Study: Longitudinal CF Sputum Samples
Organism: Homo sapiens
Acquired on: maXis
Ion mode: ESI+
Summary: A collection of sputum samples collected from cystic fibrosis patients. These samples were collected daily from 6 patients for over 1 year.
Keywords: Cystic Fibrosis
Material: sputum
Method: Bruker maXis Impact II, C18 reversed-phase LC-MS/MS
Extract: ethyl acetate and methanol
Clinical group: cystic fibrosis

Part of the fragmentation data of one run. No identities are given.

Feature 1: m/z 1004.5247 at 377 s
136.076,14 / 283.130,100 / 284.131,34 / 295.108,12 / 343.194,18 /
361.276,12 / 394.187,14 / 396.161,19 / 414.167,81 / 415.175,21 /
513.238,38 / 514.236,14 / 867.132,12 / 910.830,17 / 964.828,12 /
965.161,12 / 998.840,14 / 1004.534,31

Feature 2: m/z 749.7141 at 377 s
136.075,41 / 184.073,100 / 249.160,48 / 277.153,35 / 278.158,8 /
283.131,9 / 348.186,14 / 361.273,32 / 366.135,11 / 392.286,9 /
419.233,13 / 519.294,8 / 605.548,29 / 606.554,21 / 611.536,12 /
746.599,25 / 747.604,34 / 749.718,7

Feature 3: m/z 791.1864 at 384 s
147.075,3 / 184.071,19 / 185.072,2 / 259.105,5 / 340.293,2 /
341.144,5 / 344.197,2 / 352.284,2 / 358.171,14 / 526.314,2 /
603.535,13 / 604.538,5 / 605.548,100 / 606.552,45 / 607.555,7 /
787.599,4 / 788.612,14 / 789.627,6

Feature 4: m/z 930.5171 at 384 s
104.050,8 / 181.083,6 / 212.111,8 / 227.162,7 / 330.144,7 /
341.137,10 / 358.172,100 / 359.176,44 / 378.188,7 / 406.182,6 /
471.254,16 / 647.410,8 / 847.508,7 / 858.224,9 / 903.893,7 /
920.174,7 / 927.506,8 / 928.943,7

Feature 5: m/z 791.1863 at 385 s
184.073,30 / 185.078,3 / 202.080,3 / 212.103,3 / 341.144,7 /
352.284,4 / 358.170,18 / 359.170,5 / 471.253,3 / 526.310,4 /
603.536,16 / 604.538,7 / 605.549,100 / 606.551,47 / 607.554,12 /
787.604,3 / 788.610,13 / 789.615,4

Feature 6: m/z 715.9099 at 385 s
166.089,8 / 184.071,53 / 185.073,9 / 215.140,45 / 247.145,8 /
298.202,9 / 302.306,15 / 337.272,17 / 339.292,9 / 340.288,16 /
378.274,8 / 383.123,9 / 399.126,8 / 499.250,8 / 535.340,10 /
575.536,9 / 713.370,13 / 715.905,100

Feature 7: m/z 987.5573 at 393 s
147.076,9 / 341.149,6 / 358.175,100 / 359.177,23 / 471.258,11 /
472.254,7 / 478.288,24 / 479.290,13 / 480.358,6 / 502.296,6 /
508.336,11 / 520.342,9 / 524.267,6 / 542.324,10 / 666.645,10 /
786.460,6 / 792.362,7 / 985.141,6

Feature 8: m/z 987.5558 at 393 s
104.107,4 / 261.126,4 / 341.173,3 / 343.185,3 / 358.174,100 /
358.228,4 / 359.178,14 / 366.328,3 / 471.255,14 / 472.261,5 /
502.291,5 / 520.339,30 / 521.345,5 / 542.323,15 / 543.315,5 /
584.338,4 / 664.608,4 / 666.635,3

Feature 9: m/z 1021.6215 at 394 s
104.105,4 / 123.122,2 / 184.071,9 / 204.086,3 / 282.146,2 /
314.356,2 / 362.268,2 / 502.323,3 / 520.339,100 / 520.439,3 /
521.342,33 / 522.346,3 / 542.316,16 / 544.342,5 / 545.333,2 /
658.246,3 / 731.301,2 / 742.558,3

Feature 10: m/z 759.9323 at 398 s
138.054,9 / 184.073,100 / 185.072,12 / 204.085,26 / 274.093,35 /
292.100,7 / 337.271,14 / 339.290,17 / 366.141,19 / 420.322,7 /
465.245,9 / 520.511,18 / 577.521,16 / 578.520,9 / 615.564,11 /
657.240,10 / 756.555,12 / 757.563,7

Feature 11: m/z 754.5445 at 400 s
184.073,6 / 260.195,10 / 261.201,3 / 268.226,8 / 282.277,4 /
337.272,4 / 361.273,9 / 362.274,4 / 363.286,7 / 373.282,3 /
382.269,33 / 383.270,7 / 467.358,12 / 495.352,10 / 496.352,5 /
518.323,4 / 613.554,3 / 754.542,100

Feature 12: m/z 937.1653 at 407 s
219.133,13 / 313.272,8 / 339.286,31 / 454.296,39 / 455.295,14 /
456.297,7 / 462.240,9 / 480.304,33 / 481.307,10 / 496.333,29 /
497.341,18 / 518.320,100 / 519.333,23 / 520.338,6 / 547.286,7 /
791.916,6 / 884.463,8 / 903.513,6

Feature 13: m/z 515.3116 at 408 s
86.097,2 / 104.107,27 / 121.102,1 / 146.981,7 / 184.069,3 /
240.096,2 / 313.270,8 / 314.277,1 / 437.191,2 / 459.247,100 /
460.252,5 / 478.250,1 / 478.330,7 / 479.332,4 / 485.771,3 /
486.271,1 / 487.778,2 / 515.311,18

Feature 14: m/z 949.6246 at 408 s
104.104,3 / 136.072,3 / 184.073,12 / 264.267,4 / 339.293,3 /
348.078,3 / 459.250,4 / 478.327,6 / 496.338,100 / 497.345,27 /
498.341,7 / 518.317,28 / 519.322,7 / 520.327,5 / 534.293,3 /
575.268,3 / 583.251,3 / 915.296,2

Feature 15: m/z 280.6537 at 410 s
104.104,29 / 112.989,32 / 118.919,16 / 124.998,53 / 131.000,18 /
136.931,38 / 149.013,17 / 172.952,24 / 184.073,100 / 185.073,23 /
190.964,38 / 192.958,16 / 198.972,19 / 210.968,21 / 216.977,21 /
228.976,20 / 240.102,53 / 246.987,17

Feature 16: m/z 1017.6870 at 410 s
104.107,10 / 184.073,51 / 185.075,6 / 339.290,5 / 494.354,3 /
496.338,100 / 497.341,30 / 498.345,5 / 504.346,4 / 518.326,6 /
522.354,83 / 523.357,15 / 525.355,3 / 544.334,28 / 545.342,8 /
625.466,4 / 755.414,3 / 1017.693,61

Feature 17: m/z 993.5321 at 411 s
184.073,12 / 237.122,56 / 366.138,12 / 507.301,21 / 522.350,100 /
523.361,28 / 544.337,81 / 545.344,19 / 560.303,13 / 657.225,15 /
666.639,16 / 820.922,12 / 829.417,15 / 857.930,14 / 914.505,19 /
914.828,14 / 915.515,14 / 915.838,14

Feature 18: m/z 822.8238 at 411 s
184.073,40 / 185.076,2 / 185.129,2 / 186.078,3 / 269.110,3 /
485.289,2 / 504.351,2 / 507.257,2 / 522.354,100 / 522.488,2 /
523.360,28 / 524.370,5 / 544.336,11 / 545.338,3 / 605.380,2 /
633.578,2 / 661.418,2 / 661.908,2

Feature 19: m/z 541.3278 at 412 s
86.101,9 / 123.047,5 / 146.981,47 / 181.087,4 / 184.074,10 /
240.097,8 / 303.316,4 / 339.288,60 / 340.292,5 / 372.188,5 /
457.191,4 / 475.213,7 / 476.225,5 / 485.262,100 / 486.266,6 /
511.797,7 / 523.228,6 / 541.328,14

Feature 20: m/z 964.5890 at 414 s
184.072,4 / 216.062,3 / 339.287,54 / 340.290,15 / 341.295,5 /
419.255,5 / 420.262,4 / 440.313,4 / 462.294,21 / 463.299,15 /
480.306,100 / 481.310,68 / 482.312,17 / 482.359,14 / 483.319,3 /
483.360,3 / 502.285,3 / 522.353,6

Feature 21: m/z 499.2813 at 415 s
104.106,17 / 120.966,4 / 184.072,28 / 195.003,5 / 313.271,7 /
339.285,12 / 340.296,4 / 361.270,6 / 441.238,13 / 457.201,6 /
459.245,100 / 475.211,30 / 476.210,7 / 478.326,4 / 478.779,5 /
482.358,9 / 493.221,5 / 496.333,12

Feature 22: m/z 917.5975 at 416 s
104.107,6 / 266.281,1 / 284.297,2 / 339.288,30 / 340.291,6 /
419.254,3 / 420.288,2 / 438.295,32 / 439.300,7 / 440.303,2 /
462.297,13 / 463.298,4 / 480.306,61 / 481.311,17 / 482.358,100 /
483.361,21 / 484.364,2 / 504.343,2

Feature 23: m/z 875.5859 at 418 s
104.110,3 / 142.026,3 / 184.072,32 / 266.288,4 / 284.298,6 /
364.259,3 / 420.287,12 / 421.289,3 / 438.297,100 / 439.299,24 /
440.303,8 / 477.357,3 / 482.358,3 / 485.260,3 / 488.794,4 /
502.319,6 / 544.340,15 / 545.334,5

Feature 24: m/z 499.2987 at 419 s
104.107,22 / 164.077,4 / 184.073,17 / 184.100,4 / 190.967,5 /
265.249,4 / 266.283,6 / 284.291,5 / 313.274,5 / 339.287,5 /
361.275,7 / 433.752,5 / 443.253,100 / 444.261,9 / 459.242,12 /
469.217,4 / 496.344,6 / 497.349,9

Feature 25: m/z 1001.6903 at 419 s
104.104,10 / 184.075,8 / 264.269,4 / 366.149,3 / 438.293,3 /
480.345,63 / 481.343,15 / 482.360,19 / 502.327,5 / 504.348,5 /
522.352,100 / 522.498,3 / 523.359,26 / 544.333,7 / 626.464,3 /
658.642,4 / 982.762,4 / 1001.697,22

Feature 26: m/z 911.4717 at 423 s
184.068,7 / 247.109,8 / 283.020,15 / 395.257,7 / 405.238,7 /
443.213,7 / 466.326,14 / 467.325,6 / 594.347,17 / 595.355,15 /
630.556,9 / 632.555,8 / 653.553,12 / 680.880,6 / 738.322,8 /
856.724,6 / 909.539,14 / 911.477,100

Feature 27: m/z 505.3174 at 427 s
86.097,4 / 104.107,100 / 105.113,1 / 109.102,2 / 124.999,10 /
147.141,2 / 155.009,2 / 181.027,7 / 184.073,48 / 240.098,19 /
334.309,4 / 365.302,19 / 366.303,3 / 367.320,2 / 445.261,1 /
459.226,1 / 489.311,1 / 490.358,1

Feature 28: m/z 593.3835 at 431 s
87.056,32 / 147.111,24 / 172.075,25 / 200.140,38 / 211.201,23 /
260.199,36 / 268.226,73 / 285.157,24 / 319.137,29 / 382.267,82 /
404.228,24 / 432.224,26 / 450.324,36 / 467.358,31 / 495.347,33 /
544.347,100 / 545.346,60 / 577.136,47

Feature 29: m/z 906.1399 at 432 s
146.062,9 / 184.069,13 / 341.300,8 / 452.308,13 / 464.316,11 /
465.312,12 / 506.355,9 / 508.375,28 / 571.278,9 / 623.320,9 /
627.529,49 / 628.548,56 / 629.547,56 / 630.542,9 / 730.449,8 /
814.774,9 / 856.839,8 / 906.138,100

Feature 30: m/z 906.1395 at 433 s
159.109,8 / 184.073,26 / 339.291,7 / 341.308,12 / 358.181,8 /
366.134,10 / 454.322,7 / 506.360,10 / 509.376,7 / 528.344,7 /
583.323,7 / 627.533,93 / 628.541,38 / 629.553,38 / 630.553,27 /
631.582,7 / 851.489,8 / 906.136,100

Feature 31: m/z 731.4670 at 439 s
86.095,13 / 87.055,16 / 121.098,10 / 184.072,85 / 237.122,13 /
268.227,48 / 337.272,49 / 338.276,18 / 339.288,75 / 340.293,28 /
382.268,100 / 383.269,21 / 392.292,22 / 450.329,10 / 467.356,35 /
495.352,28 / 496.354,12 / 589.553,13

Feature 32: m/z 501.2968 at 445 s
97.063,1 / 172.103,1 / 176.991,3 / 284.196,2 / 291.235,1 /
340.328,2 / 341.302,14 / 341.377,1 / 361.276,4 / 363.289,2 /
429.310,1 / 443.252,13 / 461.264,100 / 462.269,6 / 477.230,4 /
479.304,1 / 495.232,3 / 499.240,1

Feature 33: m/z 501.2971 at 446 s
91.055,4 / 123.117,3 / 124.999,3 / 131.089,3 / 147.114,4 /
157.088,3 / 165.126,4 / 195.015,4 / 215.178,3 / 341.307,10 /
361.271,5 / 443.251,31 / 444.260,4 / 461.263,100 / 462.217,4 /
462.269,4 / 485.271,3 / 495.247,6

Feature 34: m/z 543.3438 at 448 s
97.099,2 / 104.108,27 / 106.110,2 / 137.093,2 / 146.981,7 /
184.072,3 / 341.302,9 / 353.305,11 / 363.302,2 / 443.245,2 /
487.279,100 / 488.285,6 / 504.239,2 / 505.308,2 / 506.356,6 /
507.358,3 / 524.369,3 / 543.336,4

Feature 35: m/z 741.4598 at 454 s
120.082,45 / 184.073,100 / 235.108,9 / 279.169,62 / 280.180,6 /
303.080,7 / 320.104,13 / 321.097,6 / 338.115,8 / 361.266,7 /
363.289,6 / 376.187,10 / 425.212,6 / 469.212,7 / 603.529,17 /
604.537,12 / 683.493,11 / 741.463,8

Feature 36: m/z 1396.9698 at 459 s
466.327,85 / 467.331,22 / 468.342,9 / 488.304,3 / 508.373,16 /
509.379,4 / 510.390,42 / 511.395,11 / 605.548,3 / 746.602,4 /
748.606,3 / 774.641,4 / 787.627,3 / 931.646,100 / 932.650,46 /
933.656,18 / 934.672,3 / 1396.969,5

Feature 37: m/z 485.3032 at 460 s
120.964,8 / 137.059,7 / 140.066,9 / 165.125,5 / 176.995,17 /
184.077,5 / 190.962,5 / 247.018,6 / 253.105,6 / 286.041,5 /
319.185,7 / 341.310,7 / 427.254,7 / 445.267,100 / 446.270,7 /
451.339,6 / 479.242,5 / 483.230,7

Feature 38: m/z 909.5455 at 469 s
184.074,32 / 232.116,10 / 261.036,10 / 283.015,100 / 284.020,12 /
350.185,9 / 413.199,9 / 444.248,10 / 627.535,27 / 628.536,50 /
629.541,45 / 630.558,22 / 631.565,21 / 649.517,17 / 653.573,9 /
784.411,9 / 907.723,13 / 909.545,66

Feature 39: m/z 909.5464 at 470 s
184.076,59 / 235.125,7 / 283.019,100 / 283.108,8 / 284.022,16 /
341.295,14 / 366.140,8 / 493.339,8 / 494.359,9 / 627.531,21 /
628.534,30 / 629.547,28 / 630.558,17 / 632.572,9 / 649.517,15 /
651.535,12 / 653.542,17 / 909.544,33

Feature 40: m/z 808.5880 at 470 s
184.073,100 / 185.071,5 / 196.071,3 / 207.998,6 / 337.272,12 /
339.287,6 / 361.268,6 / 363.287,10 / 387.298,3 / 388.294,4 /
446.340,3 / 474.365,4 / 605.554,7 / 625.514,6 / 627.525,7 /
665.590,4 / 749.518,4 / 808.577,5

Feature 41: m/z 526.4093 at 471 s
95.085,3 / 98.985,5 / 102.091,14 / 123.117,6 / 124.116,4 /
125.096,4 / 155.006,5 / 184.072,10 / 255.230,44 / 256.236,8 /
283.256,3 / 312.290,100 / 313.294,20 / 338.303,8 / 340.296,3 /
341.297,6 / 524.377,3 / 526.410,10

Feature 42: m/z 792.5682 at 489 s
184.073,100 / 185.078,12 / 186.080,2 / 265.250,4 / 267.268,3 /
339.289,4 / 341.303,3 / 352.287,5 / 603.531,4 / 604.535,6 /
605.548,77 / 606.550,41 / 607.553,7 / 608.563,2 / 653.556,2 /
655.570,2 / 788.610,2 / 789.619,4

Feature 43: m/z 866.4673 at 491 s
129.101,5 / 165.163,3 / 184.070,4 / 212.089,3 / 337.274,4 /
520.464,3 / 521.463,5 / 589.517,4 / 603.532,100 / 604.535,30 /
605.542,54 / 606.545,20 / 607.543,6 / 663.850,4 / 714.375,5 /
817.133,4 / 820.761,3 / 866.467,21

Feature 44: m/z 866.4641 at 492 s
157.084,4 / 381.191,5 / 389.313,7 / 474.364,4 / 487.283,5 /
602.523,8 / 603.532,100 / 604.536,56 / 605.544,60 / 606.552,14 /
610.405,4 / 723.656,5 / 813.929,4 / 817.113,4 / 862.619,6 /
864.636,8 / 864.698,6 / 866.464,20

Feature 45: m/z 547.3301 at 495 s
104.107,5 / 123.076,4 / 172.090,4 / 184.073,5 / 263.048,6 /
263.088,4 / 263.111,4 / 319.108,33 / 320.114,13 / 375.172,100 /
375.221,4 / 376.174,26 / 377.178,4 / 391.367,3 / 431.235,26 /
432.236,6 / 509.268,4 / 530.362,5

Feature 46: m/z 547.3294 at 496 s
105.068,3 / 111.045,4 / 121.102,3 / 155.106,4 / 195.174,4 /
263.051,7 / 311.298,3 / 319.111,32 / 319.202,3 / 320.112,12 /
337.118,5 / 375.171,100 / 376.174,18 / 431.234,17 / 432.238,7 /
447.336,4 / 485.417,6 / 509.277,4

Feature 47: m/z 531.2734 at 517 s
87.043,5 / 115.073,5 / 119.085,100 / 120.090,9 / 123.082,6 /
133.063,7 / 135.079,15 / 166.051,5 / 177.093,6 / 182.083,5 /
189.160,5 / 195.099,5 / 261.106,11 / 263.125,6 / 269.148,7 /
283.261,7 / 292.180,6 / 375.374,5

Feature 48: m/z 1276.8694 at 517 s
184.073,38 / 564.431,3 / 605.539,3 / 627.532,2 / 742.569,12 /
743.587,3 / 744.590,39 / 745.589,13 / 746.603,100 / 747.607,40 /
748.621,16 / 749.600,3 / 750.615,2 / 752.573,3 / 766.558,2 /
772.627,2 / 788.628,3 / 796.608,2

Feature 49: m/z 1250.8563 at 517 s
184.073,36 / 718.574,17 / 719.569,8 / 720.584,100 / 721.589,44 /
722.600,18 / 742.563,7 / 743.572,8 / 744.557,4 / 745.602,4 /
746.594,7 / 748.613,6 / 749.625,4 / 768.566,4 / 795.607,4 /
818.588,4 / 822.631,5 / 826.585,5

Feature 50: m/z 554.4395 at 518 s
102.092,8 / 111.043,2 / 123.119,13 / 124.118,2 / 128.110,3 /
177.158,2 / 187.109,2 / 271.118,2 / 283.262,41 / 284.265,3 /
298.192,3 / 300.289,3 / 340.319,100 / 341.323,17 / 342.339,3 /
366.332,5 / 491.364,2 / 554.445,17

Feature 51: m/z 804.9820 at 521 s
86.093,4 / 184.073,100 / 185.074,8 / 223.109,13 / 361.276,13 /
382.271,9 / 446.341,4 / 467.362,4 / 495.355,9 / 605.546,4 /
665.582,3 / 693.433,4 / 693.920,3 / 766.974,5 / 767.461,4 /
800.650,6 / 801.661,29 / 802.663,51

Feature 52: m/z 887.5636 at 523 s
95.087,7 / 163.154,5 / 184.073,62 / 185.080,5 / 203.178,7 /
217.193,5 / 269.226,7 / 283.019,23 / 341.302,36 / 342.314,5 /
603.542,5 / 625.516,5 / 627.535,100 / 628.539,35 / 629.548,48 /
630.552,17 / 884.745,7 / 885.542,10

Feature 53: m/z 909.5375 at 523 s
184.075,100 / 185.071,11 / 283.018,86 / 286.987,6 / 309.168,7 /
341.311,6 / 343.364,6 / 363.293,6 / 627.526,9 / 628.537,10 /
629.543,15 / 630.556,10 / 631.573,8 / 649.522,7 / 650.511,6 /
651.518,6 / 653.558,6 / 906.724,12

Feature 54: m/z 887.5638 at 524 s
123.116,6 / 184.074,45 / 185.076,5 / 195.104,5 / 269.225,7 /
283.016,11 / 339.286,8 / 341.304,45 / 342.306,14 / 389.302,4 /
627.534,100 / 628.536,59 / 629.552,59 / 630.557,12 / 883.735,5 /
884.763,9 / 885.541,5 / 885.723,5

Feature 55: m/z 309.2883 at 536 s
97.039,14 / 98.047,9 / 195.149,8 / 202.870,5 / 226.201,7 /
228.112,6 / 309.288,100

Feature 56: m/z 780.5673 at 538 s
146.982,28 / 184.073,100 / 185.077,6 / 337.275,6 / 361.274,23 /
363.291,7 / 387.287,12 / 389.304,28 / 390.305,12 / 392.293,8 /
575.500,9 / 597.484,18 / 598.491,6 / 639.567,11 / 641.583,6 /
721.480,24 / 722.478,11 / 723.487,10

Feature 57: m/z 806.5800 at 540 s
146.983,11 / 184.073,100 / 185.076,11 / 361.272,10 / 387.289,6 /
389.303,5 / 446.337,3 / 605.540,3 / 623.501,7 / 624.504,4 /
625.515,4 / 627.527,3 / 665.588,3 / 747.493,8 / 749.519,4 /
802.666,3 / 803.660,4 / 806.572,8

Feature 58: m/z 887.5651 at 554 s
107.090,4 / 184.073,100 / 184.105,5 / 185.075,8 / 187.139,5 /
283.026,11 / 341.305,26 / 342.293,5 / 625.517,5 / 627.534,52 /
628.537,27 / 629.550,54 / 630.552,19 / 843.601,4 / 883.751,7 /
884.740,14 / 885.552,9 / 885.756,6

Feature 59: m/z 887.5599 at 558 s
81.070,5 / 97.106,6 / 109.106,5 / 123.117,5 / 161.133,6 /
184.074,100 / 185.077,11 / 203.179,4 / 283.012,7 / 341.304,10 /
342.303,11 / 627.536,48 / 628.337,5 / 628.530,19 / 629.547,50 /
630.550,11 / 884.749,15 / 885.738,5

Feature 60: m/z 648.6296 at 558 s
125.001,5 / 132.100,7 / 139.072,6 / 184.072,100 / 185.076,9 /
201.142,6 / 237.107,5 / 242.059,7 / 252.265,11 / 264.266,89 /
265.272,36 / 266.272,9 / 282.278,27 / 339.135,5 / 408.272,8 /
467.380,6 / 613.614,6 / 630.613,8
